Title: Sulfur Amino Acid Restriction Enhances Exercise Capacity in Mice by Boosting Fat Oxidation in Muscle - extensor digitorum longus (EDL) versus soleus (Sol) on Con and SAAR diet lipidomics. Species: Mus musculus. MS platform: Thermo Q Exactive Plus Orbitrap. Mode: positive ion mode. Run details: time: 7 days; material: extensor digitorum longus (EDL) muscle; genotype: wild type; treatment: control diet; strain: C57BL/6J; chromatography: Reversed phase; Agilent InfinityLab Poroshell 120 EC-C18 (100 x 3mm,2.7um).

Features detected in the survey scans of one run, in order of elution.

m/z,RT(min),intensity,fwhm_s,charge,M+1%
647.669,19.02,4.2e5,32,1,50
771.647,19.02,4.2e5,8,-,-
485.272,19.02,3.1e5,40,-,-
924.801,19.05,2.4e6,15,1,67
845.736,19.05,1.8e6,17,-,-
798.675,19.05,1.5e6,8,1,60
892.796,19.05,1.2e6,15,1,62
550.556,19.05,7.0e5,8,1,43
912.801,19.07,1.6e6,13,1,59
916.738,19.07,1.5e6,11,1,77
568.566,19.07,5.7e5,10,-,-
533.528,19.07,5.1e5,11,1,33
626.607,19.07,4.3e5,13,-,-
904.738,19.07,4.0e5,10,1,74
918.811,19.09,1.1e6,15,1,55
635.525,19.09,9.3e5,8,1,45
880.737,19.09,8.2e5,13,1,75
521.456,19.09,6.8e5,15,-,-
665.700,19.09,3.9e5,29,-,-
626.587,19.09,3.1e5,7,-,-
797.662,19.12,1.1e6,10,-,-
873.693,19.12,1.1e6,10,1,63
493.534,19.12,1.0e6,15,1,39
940.739,19.12,4.5e5,14,1,75
871.746,19.14,2.6e6,11,-,-
754.691,19.14,8.2e5,15,1,63
510.560,19.14,8.0e5,13,1,40
834.754,19.14,5.3e5,10,-,-
950.816,19.16,2.6e6,14,1,65
938.816,19.16,1.6e6,14,1,66
734.774,19.16,8.3e5,40,1,48
548.475,19.16,5.8e5,15,-,-
864.765,19.16,4.7e5,13,1,69
529.498,19.16,3.3e5,13,-,-
922.768,19.19,2.7e6,13,1,63
823.677,19.19,1.9e6,10,1,54
890.780,19.19,9.7e5,10,1,55
966.753,19.19,5.9e5,10,1,71
661.685,19.19,4.8e5,31,1,56
519.440,19.19,4.7e5,13,-,-
788.751,19.19,4.5e5,22,-,-
817.973,19.19,4.4e5,10,-,-
780.707,19.21,2.8e6,11,1,55
942.754,19.21,1.5e6,18,1,68
972.823,19.21,5.5e5,17,1,54
932.788,19.21,3.8e5,6,-,-
644.560,19.23,1.0e6,8,1,50
748.790,19.23,7.7e5,39,1,54
884.753,19.23,6.8e5,14,-,-
819.467,19.23,3.9e5,7,-,-
800.759,19.23,3.5e5,193,-,-
976.832,19.26,1.8e6,10,1,68
964.831,19.26,1.4e6,11,1,67
899.709,19.26,9.7e5,10,1,79
601.518,19.26,3.8e5,13,-,-
801.696,19.26,3.5e5,8,-,-
916.977,19.26,3.4e5,15,1,64
948.784,19.28,2.2e6,14,1,64
916.795,19.28,1.5e6,10,1,52
898.765,19.28,7.9e5,8,-,-
992.769,19.28,6.4e5,10,1,56
922.786,19.28,6.3e5,6,-,-
843.951,19.28,6.2e5,8,1,61
962.797,19.28,5.1e5,8,1,60
863.690,19.30,2.1e6,10,1,71
849.692,19.30,2.1e6,8,1,58
930.839,19.30,1.7e6,11,-,-
936.781,19.30,1.6e6,13,1,67
886.784,19.30,1.2e6,13,-,-
909.765,19.30,8.2e5,10,1,57
964.810,19.30,5.7e5,8,1,88
763.807,19.30,5.7e5,26,-,-
908.749,19.30,4.0e5,7,-,-
882.752,19.32,2.4e6,14,1,65
827.711,19.32,6.7e5,11,1,50
845.518,19.32,5.6e5,13,1,56
933.772,19.32,4.4e5,14,-,-
958.803,19.32,3.7e5,8,-,-
624.640,19.32,3.1e5,194,-,-
838.785,19.35,1.6e6,10,1,54
612.591,19.35,6.2e5,7,1,39
824.769,19.35,6.0e5,8,-,-
493.408,19.35,3.8e5,56,-,-
906.752,19.37,7.5e5,18,1,67
738.745,19.37,5.3e5,47,-,-
684.529,19.37,4.9e5,14,-,-
790.703,19.37,3.9e5,18,-,-
573.487,19.39,2.2e6,15,1,38
875.708,19.39,2.1e6,8,1,61
942.810,19.39,1.2e6,8,1,66
935.779,19.39,9.6e5,11,-,-
924.782,19.39,8.3e5,7,-,-
871.578,19.39,7.3e5,11,-,-
836.770,19.39,6.5e5,7,-,-
869.932,19.39,6.5e5,10,-,-
932.770,19.39,5.8e5,15,-,-
761.696,19.39,4.7e5,110,-,-
782.572,19.39,3.9e5,22,-,-
633.531,19.39,3.7e5,81,-,-
912.802,19.42,1.1e6,10,1,80
853.727,19.42,9.6e5,7,-,-
495.440,19.42,4.6e5,8,-,-
866.782,19.42,4.2e5,8,-,-
563.374,19.42,3.6e5,26,-,-
666.687,19.42,3.2e5,45,-,-
683.525,19.44,9.8e5,17,-,-
521.456,19.46,1.0e6,10,1,39
762.805,19.46,7.2e5,40,-,-
770.762,19.46,4.5e5,50,-,-
934.804,19.46,4.0e5,7,1,56
599.503,19.49,1.9e6,15,1,36
961.794,19.49,6.7e5,10,1,67
507.549,19.49,6.5e5,26,1,42
819.989,19.49,6.2e5,10,1,50
886.767,19.49,4.2e5,6,-,-
862.767,19.49,3.7e5,10,-,-
921.828,19.49,3.2e5,6,-,-
925.804,19.51,2.6e6,8,-,-
901.722,19.51,1.5e6,10,1,67
862.786,19.51,1.3e6,8,1,61
892.796,19.51,1.2e6,8,1,70
968.826,19.51,8.2e5,13,1,53
523.471,19.51,7.4e5,15,1,44
895.914,19.51,6.1e5,8,-,-
825.692,19.51,5.9e5,10,1,78
755.742,19.51,5.8e5,98,-,-
524.576,19.51,4.3e5,26,-,-
547.471,19.53,2.3e6,11,1,31
782.722,19.53,1.8e6,13,1,50
760.719,19.53,6.2e5,206,-,-
879.744,19.53,6.2e5,10,1,56
974.838,19.53,5.1e5,21,1,58
821.497,19.53,5.0e5,7,-,-
531.418,19.53,3.2e5,13,-,-
487.392,19.53,3.1e5,35,-,-
908.770,19.56,1.3e6,20,1,63
994.785,19.56,7.9e5,10,1,56
739.747,19.56,3.6e5,11,-,-
549.487,19.58,2.4e6,17,1,48
888.800,19.58,2.2e6,11,1,54
918.811,19.58,1.8e6,11,1,82
851.707,19.58,1.6e6,10,1,57
960.819,19.58,6.7e5,11,1,65
847.529,19.58,6.2e5,6,1,63
577.509,19.58,3.9e5,10,-,-
911.781,19.60,1.5e6,13,1,77
845.970,19.60,1.2e6,10,1,58
946.842,19.60,7.9e5,7,1,79
990.847,19.60,6.7e5,13,1,60
888.783,19.60,4.8e5,7,-,-
970.783,19.63,2.5e6,13,1,78
829.729,19.63,1.1e6,10,1,45
934.785,19.63,9.2e5,11,1,72
893.582,19.63,8.6e5,11,1,42
847.551,19.63,6.4e5,11,1,65
521.565,19.63,6.2e5,13,-,-
573.487,19.65,2.6e6,11,1,48
735.641,19.65,7.3e5,7,1,52
538.592,19.65,6.8e5,11,-,-
776.822,19.65,6.1e5,40,1,66
996.800,19.65,4.5e5,11,-,-
830.773,19.65,3.8e5,15,-,-
501.408,19.65,3.8e5,61,-,-
877.722,19.67,1.7e6,13,1,61
871.949,19.67,1.4e6,14,-,-
972.857,19.67,9.8e5,10,-,-
982.842,19.67,3.3e5,6,-,-
914.818,19.70,1.9e6,11,1,89
937.795,19.70,1.9e6,11,1,74
944.827,19.70,1.9e6,11,1,74
986.836,19.70,4.8e5,10,1,80
760.583,19.70,4.0e5,11,-,-
691.014,19.70,4.0e5,17,-,-
872.473,19.70,3.4e5,10,-,-
855.742,19.72,1.3e6,11,1,51
873.585,19.72,1.2e6,10,1,59
672.592,19.72,8.9e5,10,1,51
852.802,19.74,1.8e6,8,1,55
996.859,19.74,3.3e5,8,-,-
730.654,19.74,3.2e5,232,-,-
599.503,19.77,2.4e6,13,1,40
880.828,19.77,2.0e6,13,1,51
602.522,19.77,1.3e6,17,-,-
970.842,19.77,1.2e6,10,1,65
897.931,19.77,1.0e6,8,-,-
897.917,19.79,8.5e5,7,-,-
963.811,19.81,1.2e6,11,1,65
881.756,19.81,1.0e6,8,1,86
900.648,19.81,6.5e5,10,1,31
666.599,19.81,4.4e5,20,-,-
566.623,19.81,4.2e5,11,-,-
493.407,19.81,3.8e5,14,-,-
552.607,19.81,3.5e5,21,-,-
903.739,19.84,1.3e6,11,1,65
864.802,19.84,1.1e6,10,1,57
523.471,19.84,9.0e5,13,1,47
894.812,19.84,6.4e5,10,1,79
827.708,19.84,4.7e5,7,1,72
823.509,19.84,4.7e5,7,1,53
864.782,19.84,4.0e5,7,-,-
